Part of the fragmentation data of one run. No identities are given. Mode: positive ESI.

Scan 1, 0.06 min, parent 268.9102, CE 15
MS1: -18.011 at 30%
intense: 157.129; 155.861; 226.034; 210.885; 244.216; 94.869; 129.890; 145.950; 183.118; 136.060; 225.864; 175.139; 202.847; 167.914; 208.792; 51.900; 182.934; 200.853; 192.867; 88.909; 149.906; 136.875.

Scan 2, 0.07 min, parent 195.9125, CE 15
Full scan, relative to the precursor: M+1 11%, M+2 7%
moderate: 78.969; 147.133; 155.907. intense: 120.954; 114.936; 79.060; 156.978; 138.069; 156.961; 108.961.

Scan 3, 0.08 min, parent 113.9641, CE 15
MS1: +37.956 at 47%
intense: 72.848.

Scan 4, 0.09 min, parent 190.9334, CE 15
moderate: 148.942; 87.972; 97.940; 107.049; 153.871. intense: 135.093; 79.053; 161.134; 152.062.

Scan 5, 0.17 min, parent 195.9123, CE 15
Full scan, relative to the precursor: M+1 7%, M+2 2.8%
intense: 154.838; 180.088; 120.955; 159.003; 181.932; 136.923; 159.038; 145.846; 67.089; 96.963; 108.099; 138.962; 92.051; 82.067; 127.111; 167.918; 111.058; 133.911; 52.053; 140.951; 169.058; 83.099.

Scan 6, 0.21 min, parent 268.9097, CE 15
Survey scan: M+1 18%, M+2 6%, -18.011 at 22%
intense: 192.874; 210.875; 198.930; 120.953; 246.801; 199.930; 132.908; 152.932; 209.879; 139.862; 139.870; 167.862; 181.994; 238.897; 184.862; 206.898; 230.139; 210.881; 136.086; 208.853; 56.966; 69.933.

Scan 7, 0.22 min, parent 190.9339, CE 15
moderate: 134.905; 141.968; 77.036. intense: 135.047; 150.916; 132.903; 93.014; 118.919; 139.952.

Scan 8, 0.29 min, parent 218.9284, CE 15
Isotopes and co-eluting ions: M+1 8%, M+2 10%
moderate: 150.912; 114.958; 148.923; 158.941; 140.916; 128.896; 151.920; 169.929. intense: 133.911; 217.090; 140.962; 79.054; 179.229; 134.074; 191.893.

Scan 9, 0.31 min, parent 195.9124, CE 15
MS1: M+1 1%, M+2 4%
moderate: 112.095. intense: 118.923; 140.948; 157.968; 180.097; 138.928; 120.951; 90.002; 189.793; 154.963; 170.172; 182.044; 147.089; 110.074; 161.822; 134.082; 157.186; 180.930; 154.088; 121.007; 78.041; 171.862.

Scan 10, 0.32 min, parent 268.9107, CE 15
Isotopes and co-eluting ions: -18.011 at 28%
moderate: 120.884; 182.936; 158.843; 105.903; 229.824; 255.271; 212.954; 245.265; 139.970; 150.911; 260.758; 116.928. intense: 210.878; 192.869; 148.924; 125.929; 122.157; 228.892; 218.822; 155.859; 186.870; 97.085.

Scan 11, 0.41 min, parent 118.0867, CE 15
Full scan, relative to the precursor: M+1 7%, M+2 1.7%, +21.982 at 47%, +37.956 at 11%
intense: 113.505; 79.972.

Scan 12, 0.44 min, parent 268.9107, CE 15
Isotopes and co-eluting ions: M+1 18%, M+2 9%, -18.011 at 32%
intense: 210.879; 150.850; 229.884; 189.921; 252.839; 221.198; 147.979; 264.285; 182.935; 106.944; 171.119; 123.088; 86.995; 68.039; 170.869; 199.871; 112.903; 228.890; 255.262; 226.877; 133.922; 129.882.

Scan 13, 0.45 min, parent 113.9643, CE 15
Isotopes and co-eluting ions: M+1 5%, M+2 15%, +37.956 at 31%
moderate: 103.457. intense: 86.811; 72.518; 98.963; 101.672; 64.124; 63.235.

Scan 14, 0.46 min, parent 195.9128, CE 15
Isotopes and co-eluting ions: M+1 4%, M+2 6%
moderate: 175.915; 102.925; 108.054; 137.892; 171.147; 156.964; 157.963; 176.899; 120.957; 122.950; 136.919; 138.888. intense: 138.964.

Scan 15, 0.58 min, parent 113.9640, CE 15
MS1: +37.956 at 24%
intense: 60.025; 110.875; 109.900; 87.068; 67.004; 68.905; 68.926; 62.072.

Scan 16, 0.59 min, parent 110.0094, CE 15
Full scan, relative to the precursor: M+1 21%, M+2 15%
intense: 86.878.

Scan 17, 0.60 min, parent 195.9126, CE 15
intense: 150.971; 120.955; 118.965; 68.981; 160.921; 96.961.

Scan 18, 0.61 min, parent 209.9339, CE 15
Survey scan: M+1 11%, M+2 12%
moderate: 151.899; 150.918; 154.091; 167.913; 191.817; 133.905; 169.905; 168.919; 168.928; 140.914; 144.956; 175.117; 103.126; 133.915; 149.068; 159.923. intense: 149.910; 132.902.

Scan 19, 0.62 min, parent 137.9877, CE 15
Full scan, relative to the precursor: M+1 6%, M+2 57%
intense: 97.962.

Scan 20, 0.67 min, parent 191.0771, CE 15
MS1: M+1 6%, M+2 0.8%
intense: 68.321; 110.074; 119.112.

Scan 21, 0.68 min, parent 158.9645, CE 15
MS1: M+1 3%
intense: 130.719.

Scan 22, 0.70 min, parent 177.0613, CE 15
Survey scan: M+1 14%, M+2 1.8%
intense: 122.122; 177.065.

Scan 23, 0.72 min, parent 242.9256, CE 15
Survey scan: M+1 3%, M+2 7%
intense: 186.912; 66.984; 239.793; 155.107; 154.160; 228.182; 105.921; 60.930; 52.918; 152.165; 113.959; 66.086; 73.952; 184.832; 149.883; 230.830; 55.905; 169.187; 115.112; 94.977; 57.922; 60.984.

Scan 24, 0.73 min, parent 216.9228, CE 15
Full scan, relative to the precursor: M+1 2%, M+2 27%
moderate: 89.042; 152.820; 142.075; 115.039. intense: 173.878; 177.060; 78.028; 169.192; 146.925.

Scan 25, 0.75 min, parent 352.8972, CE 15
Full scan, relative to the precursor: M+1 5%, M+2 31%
intense: 189.010; 207.017; 156.042; 176.029; 338.386; 177.028; 231.047; 163.001; 164.933; 165.033; 206.040; 181.011; 163.812; 57.045; 146.021; 190.963; 232.046; 233.052; 258.184; 294.003; 180.999; 104.993.

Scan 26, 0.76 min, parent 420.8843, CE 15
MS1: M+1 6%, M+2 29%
moderate: 266.167; 185.961; 366.109; 203.046; 173.027; 200.107; 160.038; 198.973; 159.052; 347.097; 84.965; 244.873; 215.010; 185.045; 327.788; 363.002; 169.984; 228.864; 328.845; 180.910. intense: 365.109; 191.040.

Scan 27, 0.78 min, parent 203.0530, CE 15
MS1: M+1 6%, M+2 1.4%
moderate: 187.202; 58.956; 127.941. intense: 59.004; 96.046; 203.051; 101.017; 90.049; 73.041; 87.001; 85.893; 147.808; 84.046; 98.061; 115.057; 130.929; 116.926; 189.867; 185.141; 58.889; 200.002; 201.086.

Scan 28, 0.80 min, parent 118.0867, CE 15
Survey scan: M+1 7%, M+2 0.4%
moderate: 98.983; 100.115. intense: 118.087.

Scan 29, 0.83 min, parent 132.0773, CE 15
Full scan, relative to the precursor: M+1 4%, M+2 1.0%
intense: 87.290; 92.023; 73.874.

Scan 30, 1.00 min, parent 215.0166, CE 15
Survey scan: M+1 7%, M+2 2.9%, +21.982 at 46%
moderate: 177.143; 197.224; 79.906; 145.009; 194.094. intense: 136.932; 155.048; 68.930; 166.934; 119.978; 118.920; 191.905; 152.981; 199.924; 102.963; 105.033; 183.785; 58.949; 63.964; 193.242; 144.100; 195.931.

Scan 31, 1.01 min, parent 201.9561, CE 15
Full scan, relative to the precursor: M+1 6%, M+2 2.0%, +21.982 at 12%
intense: 85.028; 140.039; 151.869; 187.924; 120.953; 185.894; 74.973; 112.957; 129.902; 162.874; 128.897; 154.024; 129.078; 146.897.

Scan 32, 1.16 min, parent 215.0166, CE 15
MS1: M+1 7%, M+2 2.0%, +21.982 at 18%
moderate: 110.976; 116.933; 118.917; 111.963; 138.887; 148.918; 147.965; 154.939; 212.866; 126.996; 156.978; 120.148; 136.986. intense: 118.921; 156.081; 123.950; 136.933; 175.018.

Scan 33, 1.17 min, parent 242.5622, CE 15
moderate: 112.983; 129.971; 167.969; 144.906; 184.917; 116.018; 239.843; 155.950; 55.936; 85.944; 100.977; 69.044; 131.950. intense: 72.938; 101.977; 143.046; 155.984; 145.967; 83.966; 136.931; 137.934; 118.020.

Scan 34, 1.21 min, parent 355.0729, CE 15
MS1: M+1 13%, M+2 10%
intense: 85.008; 238.861; 85.041; 276.972; 118.923; 172.863; 183.007; 147.965; 145.958; 159.930; 271.267; 131.992; 178.911; 190.849; 191.850; 177.068; 191.045; 164.876; 161.082; 241.997; 333.992; 138.942.

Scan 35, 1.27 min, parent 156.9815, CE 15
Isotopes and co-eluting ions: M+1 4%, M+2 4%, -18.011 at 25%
intense: 99.935; 117.958; 117.963; 113.960; 129.069.

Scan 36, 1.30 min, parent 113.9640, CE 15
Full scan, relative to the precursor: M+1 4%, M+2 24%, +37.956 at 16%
intense: 56.626.

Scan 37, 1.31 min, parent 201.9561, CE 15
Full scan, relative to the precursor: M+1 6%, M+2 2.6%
moderate: 147.905; 140.984; 191.086. intense: 139.003; 85.029; 109.968; 185.095; 103.061; 138.972; 99.993; 174.093; 81.033; 166.959; 127.900; 150.947.

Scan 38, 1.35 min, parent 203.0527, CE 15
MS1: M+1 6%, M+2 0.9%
moderate: 85.029; 127.158; 145.109; 164.903; 175.958. intense: 110.974; 112.922; 181.089.

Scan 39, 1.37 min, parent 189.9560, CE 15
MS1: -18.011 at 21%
intense: 133.907; 134.061; 91.056; 114.937; 152.901; 94.085; 135.046; 110.975; 150.915.

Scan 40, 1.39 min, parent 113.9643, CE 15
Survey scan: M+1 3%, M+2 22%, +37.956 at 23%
intense: 83.946; 95.916; 73.898; 108.059.

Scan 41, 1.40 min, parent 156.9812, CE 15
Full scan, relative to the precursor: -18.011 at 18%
moderate: 91.052; 142.065; 125.957; 79.043; 110.975. intense: 98.095; 140.052.

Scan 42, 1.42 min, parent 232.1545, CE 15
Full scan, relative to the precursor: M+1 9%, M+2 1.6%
moderate: 192.939; 180.922; 132.900; 152.908; 84.080; 159.107; 82.959; 155.863; 131.932; 213.894; 130.910; 175.889; 192.930; 98.962; 144.949. intense: 132.905; 144.102; 212.869; 134.895; 151.910; 196.888; 108.908.

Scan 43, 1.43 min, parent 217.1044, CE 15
moderate: 118.926. intense: 118.921; 203.059; 149.906; 90.948; 91.054; 180.984; 142.999; 144.102; 136.928; 96.082; 140.814; 128.985; 85.027; 110.977.

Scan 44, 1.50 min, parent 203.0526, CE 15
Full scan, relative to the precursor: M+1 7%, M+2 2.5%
intense: 150.916; 116.961; 104.961; 123.897.

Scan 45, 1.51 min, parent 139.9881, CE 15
moderate: 102.955; 96.081. intense: 98.962; 99.967; 115.057.

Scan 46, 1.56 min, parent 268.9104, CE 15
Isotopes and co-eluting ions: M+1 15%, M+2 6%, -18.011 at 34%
faint: 137.046; 237.834; 185.888; 228.895; 246.904; 150.939; 162.921; 230.885; 164.930; 184.942. moderate: 167.041; 119.035; 109.051; 155.000; 82.958; 64.931; 94.040; 188.885; 212.867; 233.980; 192.873. intense: 136.062.

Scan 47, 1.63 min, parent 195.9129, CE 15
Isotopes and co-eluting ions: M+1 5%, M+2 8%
moderate: 132.963. intense: 118.922; 139.039; 138.967; 121.041; 136.933; 139.885.

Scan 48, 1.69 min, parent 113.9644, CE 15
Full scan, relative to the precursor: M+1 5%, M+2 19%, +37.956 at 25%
intense: 76.248.

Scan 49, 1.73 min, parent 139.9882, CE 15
moderate: 97.953. intense: 98.962; 136.988; 99.964.

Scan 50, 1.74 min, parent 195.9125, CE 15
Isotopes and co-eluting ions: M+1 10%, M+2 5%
moderate: 120.954; 156.974; 173.072; 152.062. intense: 118.922; 136.932; 135.945; 118.917; 132.904; 138.964; 170.940; 139.072.

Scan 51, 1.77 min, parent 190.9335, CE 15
intense: 132.905; 135.043; 168.926; 88.956; 150.998; 122.970; 135.047; 148.087; 150.910.

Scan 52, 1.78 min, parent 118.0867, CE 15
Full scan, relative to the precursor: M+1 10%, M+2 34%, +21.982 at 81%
intense: 53.889.

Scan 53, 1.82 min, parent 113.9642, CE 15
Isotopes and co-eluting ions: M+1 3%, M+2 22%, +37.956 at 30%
intense: 51.487.

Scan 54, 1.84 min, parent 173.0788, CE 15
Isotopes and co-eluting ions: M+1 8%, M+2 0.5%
intense: 155.124; 113.965; 91.055; 128.106; 107.050; 120.954; 159.099; 72.939; 89.943; 132.084; 98.062.

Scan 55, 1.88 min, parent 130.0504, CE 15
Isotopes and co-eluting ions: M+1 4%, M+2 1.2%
intense: 95.085; 86.941.

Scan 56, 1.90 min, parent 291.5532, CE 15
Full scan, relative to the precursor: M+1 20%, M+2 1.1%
intense: 165.049; 159.930; 205.965; 253.112; 123.078; 154.043; 149.907; 84.962; 150.917; 189.042; 225.263; 149.902; 190.949; 72.936; 264.800; 205.972; 130.063; 139.088; 151.897; 162.831; 194.073; 233.833.

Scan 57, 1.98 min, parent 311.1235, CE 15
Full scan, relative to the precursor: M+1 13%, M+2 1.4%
moderate: 271.155; 211.869; 268.836; 291.085; 108.047; 219.929; 156.890; 97.085; 311.121; 252.888; 265.910; 293.116; 171.031; 211.122. intense: 209.873; 232.812; 294.093; 119.049; 135.090; 250.904; 142.063; 249.119.

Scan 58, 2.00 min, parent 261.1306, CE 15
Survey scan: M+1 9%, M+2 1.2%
faint: 166.932; 130.006; 234.986; 254.078; 97.889; 160.199; 185.148; 185.954; 190.023; 160.848; 211.985; 109.980; 214.042; 67.981; 193.937; 52.056; 98.956; 142.979; 185.061; 85.038. moderate: 127.992. intense: 261.131.

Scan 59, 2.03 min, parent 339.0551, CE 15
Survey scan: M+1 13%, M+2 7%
intense: 85.042; 243.045; 145.058; 325.167; 162.001; 179.031; 135.055; 230.974; 88.023; 133.983; 220.026; 233.003; 261.024; 241.111; 205.044; 120.079; 171.865; 112.940; 130.979; 150.917; 233.862; 153.988.

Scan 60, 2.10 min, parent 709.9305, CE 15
intense: 655.532; 655.739; 84.081; 240.138; 205.063; 197.070; 479.963; 443.683; 635.320; 655.871; 678.701; 98.027; 614.605; 487.553; 245.204; 351.127; 605.225; 337.657; 586.392; 701.825; 511.298; 129.106.

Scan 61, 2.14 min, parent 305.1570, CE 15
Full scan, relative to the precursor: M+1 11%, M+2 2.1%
faint: 209.875; 297.306; 99.000; 81.045; 243.980; 292.787; 108.996; 166.141; 195.082; 131.994; 238.937; 248.886; 125.861; 299.295; 227.886; 145.032; 155.973; 301.004; 176.045; 127.911; 233.182. intense: 305.156.

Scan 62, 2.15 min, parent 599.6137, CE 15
intense: 574.294; 445.249; 217.081; 456.825; 126.055; 593.615; 435.179; 332.928; 120.079; 185.062; 510.907; 197.089; 581.269; 120.085; 584.824; 110.069; 579.319; 87.056; 238.078; 129.105; 573.756; 207.014.

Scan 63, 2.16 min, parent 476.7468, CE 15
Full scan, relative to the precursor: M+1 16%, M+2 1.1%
intense: 263.019; 127.055; 110.072; 347.830; 296.248; 231.061; 395.913; 129.101; 136.078; 399.816; 384.237; 125.002; 150.065; 163.043; 194.094; 243.018; 237.083; 162.090; 122.072; 155.081; 285.846; 178.990.

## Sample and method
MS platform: Waters SYNAPT G2-S
